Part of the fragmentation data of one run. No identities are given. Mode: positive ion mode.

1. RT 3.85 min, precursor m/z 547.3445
109.0283 1
135.1217 1
137.0604 1
149.1331 1
152.0728 1
153.0201 3
161.0920 1
165.0914 1
167.0695 2
171.1268 1
175.1088 1
197.1414 1
203.0532 1
203.1721 1
241.1542 1
262.0996 1
297.1115 1
307.0974 1
318.0822 1
339.1227 1
365.2697 1
367.2779 4
368.2895 2
385.2946 2
544.3217 2
545.1566 1
545.3244 17
547.3450 100

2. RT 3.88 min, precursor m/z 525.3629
109.1018 10
137.1348 5
149.1336 4
245.0628 13
259.1674 6
277.1757 13
289.0534 26
411.1978 7
421.2166 5
439.2309 19
440.2333 5
463.2305 10
481.2414 100
482.2404 22
483.2519 11
507.2182 15

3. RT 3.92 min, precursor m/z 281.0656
143.0330 15
153.0188 100
154.0200 12

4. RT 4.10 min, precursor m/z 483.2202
98.0247 5
105.0684 6
107.0863 4
121.0660 5
122.0875 4
131.0676 5
131.0814 6
135.0755 5
135.1210 8
136.0764 7
136.1150 4
137.0569 6
137.0989 5
145.0513 6
147.1192 6
153.0241 6
159.1131 8
163.1495 8
166.0887 6
173.1267 5
195.0241 5
209.1218 5
232.0564 5
241.1249 6
278.9943 5
285.1841 5
288.1995 5
305.1881 6
312.1004 5
364.0565 5
373.2278 5
374.1601 5
419.0639 6
437.2208 5
465.2833 5
483.2204 100

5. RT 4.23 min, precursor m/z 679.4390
109.1002 5
153.0166 10
154.0212 7
193.1234 4
267.1574 5
349.1991 6
351.2133 100
352.2172 22

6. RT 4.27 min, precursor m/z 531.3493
135.1138 1
153.0173 1
203.0495 2
349.2700 1
351.2852 2
352.2863 1
528.3198 2
529.3323 29
531.3500 100

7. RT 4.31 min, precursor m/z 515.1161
127.0378 4
133.1017 7
159.0064 5
201.0184 5
271.0423 10
287.1249 4
321.0560 17
323.1849 5
363.0686 33
364.0740 7
407.0577 100
408.0584 9
409.0625 5

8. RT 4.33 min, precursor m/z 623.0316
269.9358 5
289.9439 6
290.9298 5
311.9482 5
329.9585 4
331.9542 11
351.9605 9
353.9556 5
373.9638 6
393.9699 22
413.9746 14
415.9742 14
455.9878 20
457.9813 4
475.9937 21
477.9897 45
478.9866 5
540.0063 100
541.0095 12
558.0163 34
623.0327 89

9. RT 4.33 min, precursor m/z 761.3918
153.0173 4
161.0932 2
163.0707 2
167.0545 3
193.1197 1
197.1182 1
223.0827 1
225.0397 2
239.0932 4
240.0929 2
247.1180 1
267.1632 1
281.0425 2
293.1880 1
297.1646 1
299.0585 4
300.0642 3
309.1678 1
315.0507 3
323.0923 2
355.0732 2
355.1284 2
359.0288 5
360.0301 3
415.0434 2
417.0311 1
439.3542 1
487.2169 2
501.2281 11
502.2321 4
515.2432 2
516.2389 2
673.3322 3
743.3741 1
759.3745 2
761.3927 100

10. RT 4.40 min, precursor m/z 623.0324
125.9904 4
287.9480 5
289.9435 6
331.9534 11
351.9597 8
353.9546 5
393.9706 20
395.9636 5
413.9796 14
415.9724 15
455.9866 20
457.9809 8
475.9939 19
477.9892 38
478.9865 6
540.0058 97
541.0093 12
558.0150 33
559.0170 6
623.0312 100

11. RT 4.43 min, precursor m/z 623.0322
287.9460 4
289.9456 5
331.9545 10
351.9595 7
373.9660 4
393.9703 20
395.9668 5
413.9767 13
415.9719 12
455.9861 18
457.9817 7
475.9942 20
477.9901 41
540.0062 100
541.0083 14
558.0145 29
559.0207 5
623.0314 95

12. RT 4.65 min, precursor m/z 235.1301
109.0664 8
109.1025 4
119.0805 6
121.0887 6
136.1131 14
148.0749 12
162.0974 7
178.1216 100

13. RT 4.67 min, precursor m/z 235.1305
109.0656 5
136.1117 17
148.0753 9
178.1220 100

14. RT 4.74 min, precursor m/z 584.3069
160.0618 6
178.0740 5
270.1716 18
288.1811 100
289.1844 18
584.3073 7

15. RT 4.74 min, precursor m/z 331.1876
106.0730 4
129.0687 13
137.0595 8
149.1262 7
151.0760 7
154.0739 5
157.0941 5
163.0438 5
165.1128 4
170.1187 4
176.1133 4
187.0583 4
207.0842 5
209.0683 5
224.1524 5
237.1843 5
253.1937 5
270.2373 12
271.1896 5
289.1983 5
329.2677 6
331.1880 100

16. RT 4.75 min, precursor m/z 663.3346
98.0340 2
111.0375 3
119.0842 2
123.0876 3
136.0629 2
147.1151 3
149.0979 3
151.1443 2
153.0180 3
163.1137 4
167.1089 3
177.1277 2
179.0351 4
183.1113 2
185.1340 2
191.1051 2
203.1061 2
217.1566 2
221.1525 2
233.1536 4
244.1087 2
267.1548 2
269.0755 2
269.1859 3
281.1727 3
299.1950 3
319.1305 2
331.1902 3
353.2391 2
364.1754 3
373.1959 2
501.2761 5
531.2834 2
622.0278 3
661.3062 2
663.3344 100

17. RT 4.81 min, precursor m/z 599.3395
153.0177 3
175.1092 3
181.1198 2
193.1258 2
265.1443 2
267.1595 4
283.1505 34
284.1589 3
285.1649 3
297.1644 8
298.1658 2
339.1781 23
340.1841 3
353.1943 4
541.3054 1
581.3297 2
599.3401 100

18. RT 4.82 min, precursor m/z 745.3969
95.0503 1
107.0890 2
136.0582 2
141.0899 1
153.0168 2
167.0515 2
168.0590 2
181.0079 1
183.1404 2
193.1187 2
225.0483 3
235.0961 2
240.0957 2
268.2305 1
273.1833 2
279.0105 1
290.1797 1
297.1743 2
299.0623 2
299.1942 2
301.0642 2
304.0599 1
315.0869 1
329.2087 1
350.1991 1
365.1964 2
469.2005 2
480.2459 1
485.2352 13
486.2395 4
501.2320 10
502.2433 4
515.2669 1
664.0435 2
743.3749 6
745.3961 100

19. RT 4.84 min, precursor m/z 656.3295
160.0616 12
270.1707 26
288.1814 100
289.1858 17
456.2220 5
656.3271 28

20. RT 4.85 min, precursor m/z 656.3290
160.0613 16
161.0630 4
178.0727 6
215.1438 6
227.1283 5
270.1699 32
271.1750 9
288.1817 100
289.1854 17
456.2226 7
459.2776 4
656.3300 26

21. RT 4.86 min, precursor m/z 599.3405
153.0240 3
174.0782 10
192.0885 4
283.1512 20
284.1865 14
285.1862 4
297.1646 11
302.1980 79
303.2015 10
325.1589 4
339.1793 12
340.1803 5
567.3132 6
599.3389 100

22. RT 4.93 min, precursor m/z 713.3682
123.1151 2
135.1163 1
147.1186 1
149.1418 2
153.0210 1
163.0387 1
181.1249 2
184.0752 1
243.0902 2
267.1582 4
273.1875 1
277.1811 2
283.1475 1
283.1959 1
291.1940 1
329.1701 4
391.2978 1
407.2406 6
408.2350 2
429.1724 2
453.2099 13
454.2076 5
455.2378 1
469.2010 2
485.2349 3
501.2299 8
502.2195 2
551.3097 1
593.2608 2
653.2635 1
681.3542 4
682.3430 2
710.3400 2
711.2820 2
711.3494 7
713.3699 100

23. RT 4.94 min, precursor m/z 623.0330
287.9453 4
289.9424 8
290.9284 5
292.9253 4
331.9531 12
351.9593 10
353.9550 5
373.9614 4
391.9753 5
393.9697 26
395.9687 6
413.9764 16
415.9724 15
455.9879 22
457.9827 6
475.9934 25
477.9881 43
478.9889 4
540.0059 100
541.0094 13
558.0157 35
559.0186 4
623.0312 97

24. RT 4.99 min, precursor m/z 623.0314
269.9379 5
287.9494 4
289.9435 8
290.9275 5
291.9395 5
329.9603 5
331.9545 15
333.9471 5
351.9583 9
353.9566 6
373.9650 6
393.9708 24
395.9665 5
411.9819 4
413.9774 15
415.9731 15
455.9886 22
457.9831 7
475.9928 24
477.9900 38
478.9882 5
540.0062 100
541.0076 12
558.0158 34
559.0221 4
623.0316 90

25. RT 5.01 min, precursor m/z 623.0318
269.9362 4
289.9435 10
331.9534 10
333.9479 4
351.9607 7
353.9550 4
373.9643 4
393.9711 24
395.9672 5
413.9764 15
415.9718 15
455.9878 19
457.9836 6
475.9935 25
477.9880 38
478.9817 5
540.0052 100
541.0077 13
558.0165 32
623.0316 87

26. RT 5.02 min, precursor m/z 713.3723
122.1019 4
127.0438 4
153.0188 5
155.1101 5
157.1031 8
161.0981 4
163.1087 9
176.1078 4
181.1042 6
205.0477 4
215.1398 4
217.1985 4
226.1149 5
229.1387 6
251.1640 9
283.1553 9
285.1857 5
289.0732 5
305.1053 4
311.1801 5
329.1685 5
332.9981 4
375.2210 4
450.2226 4
453.2072 17
455.3416 4
469.1980 8
484.2125 6
485.2428 7
501.2255 17
638.1398 4
679.0444 5
681.3431 10
682.3510 6
711.3562 19
713.3704 100

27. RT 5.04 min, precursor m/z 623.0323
245.9363 4
287.9473 4
289.9428 7
290.9278 5
331.9526 12
351.9608 8
353.9555 6
393.9706 21
413.9756 11
415.9715 14
455.9873 20
457.9831 5
475.9934 20
477.9886 38
478.9890 5
540.0067 100
541.0073 11
558.0161 35
623.0313 99

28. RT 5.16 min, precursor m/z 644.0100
333.2033 100
334.2068 21
335.2145 14

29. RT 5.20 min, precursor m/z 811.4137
133.1017 4
147.1179 13
157.0667 5
161.1310 8
171.1159 14
173.0452 8
179.1427 4
185.0962 7
189.1262 13
207.1380 36
225.1455 8
241.1597 6
259.1659 9
269.1541 10
281.1739 100
282.1786 13
287.1638 16
297.1485 4
351.1765 5
425.2157 7
487.3001 27
488.3062 12
529.3118 5
539.3344 4
567.3279 6
585.3419 5
631.3532 6
809.4320 4

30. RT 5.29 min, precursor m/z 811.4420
109.0655 4
153.0124 2
154.0690 2
177.0195 2
181.1220 2
184.0722 3
189.0944 2
189.1173 2
219.1379 2
237.1633 2
321.1442 2
333.2063 7
347.1529 2
349.0952 2
350.1699 2
359.0397 2
382.2567 3
385.1518 2
427.1240 2
467.1065 2
481.2892 2
501.2274 12
501.2854 6
502.2870 2
509.2940 2
511.2436 2
551.2821 8
552.2952 2
569.3304 2
632.2826 2
691.2769 2
751.3201 7
752.3092 3
808.4146 2
809.3936 21
811.4435 100

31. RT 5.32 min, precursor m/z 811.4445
269.1754 5
316.2857 9
501.2352 9
751.3083 6
809.3904 97
811.4448 100

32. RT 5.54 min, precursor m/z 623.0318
269.9367 4
289.9449 5
290.9299 4
291.9390 4
331.9535 11
351.9593 10
353.9551 5
391.9743 4
393.9703 18
413.9771 13
415.9709 9
455.9867 21
457.9810 5
475.9966 18
477.9893 35
502.2393 4
540.0060 90
541.0085 11
558.0167 30
559.0194 4
562.2617 11
623.0319 100

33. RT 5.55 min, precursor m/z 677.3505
119.0852 1
129.0672 1
145.0477 3
145.1027 1
163.1094 1
181.1221 3
183.1219 1
189.1265 2
195.1360 1
207.1401 2
221.1526 1
223.1440 1
225.1758 1
229.1230 1
235.1222 1
243.0855 2
261.2187 2
277.1526 1
281.1741 3
365.1923 2
366.1954 3
402.3732 1
431.2279 1
453.2127 19
454.2107 4
455.2126 1
465.2099 17
466.2154 3
481.3297 2
497.2836 1
515.2943 1
516.2961 1
674.3983 2
675.3611 2
675.4210 2
677.3497 100

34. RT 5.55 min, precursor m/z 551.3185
95.0856 2
121.1085 2
131.0868 5
149.0958 3
149.1303 5
159.1146 2
235.1297 11
267.1600 3
269.1752 5
283.1509 42
284.1534 7
291.1579 13
292.1612 3
323.1794 2
339.1797 22
340.1813 3
493.2741 2
549.3027 4
551.3201 100

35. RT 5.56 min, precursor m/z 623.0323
269.9375 4
287.9481 4
289.9431 8
290.9268 7
291.9406 4
329.9590 5
331.9545 14
333.9515 4
337.1060 8
351.9596 9
353.9554 5
373.9611 4
393.9717 22
395.9653 4
413.9775 15
415.9737 16
455.9880 21
457.9836 8
475.9940 26
477.9896 41
478.9904 4
502.2432 5
540.0049 100
541.0087 10
558.0164 37
559.0223 5
562.2617 8
623.0308 100

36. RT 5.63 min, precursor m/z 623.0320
269.9377 4
289.9423 5
331.9554 10
351.9619 10
373.9642 5
393.9711 21
413.9757 12
415.9709 13
455.9880 17
457.9828 5
475.9932 21
477.9904 35
478.9924 4
540.0050 100
541.0077 11
558.0160 29
559.0208 4
623.0311 95

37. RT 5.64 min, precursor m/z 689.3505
99.0776 4
101.0279 4
119.0872 5
127.0428 5
135.1183 5
147.1149 4
149.0563 8
171.1198 8
172.1173 4
175.1407 4
181.1191 8
184.1154 4
199.0980 4
204.1120 7
247.1263 6
263.2359 4
264.1733 6
266.1911 11
267.1998 6
275.1980 6
281.1766 6
283.1624 9
331.1957 4
334.1922 4
339.1930 4
393.2600 5
422.2889 4
447.1992 4
463.2838 5
465.2068 50
466.2116 12
572.2758 8
646.3654 4
687.4111 13
687.4647 9
689.3556 100

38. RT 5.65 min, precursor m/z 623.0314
125.9906 4
289.9432 6
309.9501 4
331.9536 11
351.9613 6
352.9429 5
353.9583 5
393.9693 25
411.9839 4
413.9772 16
415.9710 11
455.9868 23
457.9854 6
475.9941 24
477.9890 35
540.0062 100
541.0074 13
558.0145 34
623.0322 80

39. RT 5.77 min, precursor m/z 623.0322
125.9917 4
269.9375 6
287.9477 5
289.9429 6
329.9583 5
331.9550 11
351.9597 10
352.9453 4
353.9525 6
393.9714 20
413.9768 15
415.9724 15
445.2950 9
455.9875 23
457.9864 5
475.9921 24
477.9891 41
478.9932 5
540.0066 100
541.0103 8
558.0153 35
623.0317 95

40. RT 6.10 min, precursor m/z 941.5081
109.0681 2
133.1022 1
147.1138 2
193.1260 1
205.1012 1
211.1392 2
267.1555 2
269.1674 1
271.1609 2
277.0315 1
335.2539 3
336.2660 2
344.2479 1
365.1466 1
367.1380 1
377.0858 1
410.2054 1
447.2511 1
464.2596 1
473.2087 1
477.2458 1
485.2122 1
507.2959 1
513.1840 1
519.3039 2
525.3098 1
545.3786 1
546.3756 2
618.4061 1
663.2769 2
681.3469 4
682.3505 2
780.4633 1
939.4611 1
939.5194 3
941.5083 100

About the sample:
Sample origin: Acer (maple)
Acquired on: maXis
Study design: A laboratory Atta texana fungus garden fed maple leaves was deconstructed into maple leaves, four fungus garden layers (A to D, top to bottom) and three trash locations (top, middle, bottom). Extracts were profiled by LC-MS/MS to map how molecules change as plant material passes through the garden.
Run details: material: maple leaves; extract: dichloromethane-methanol (2:1); method: C18 reversed phase LC, maXis Q-TOF, ESI positive
Data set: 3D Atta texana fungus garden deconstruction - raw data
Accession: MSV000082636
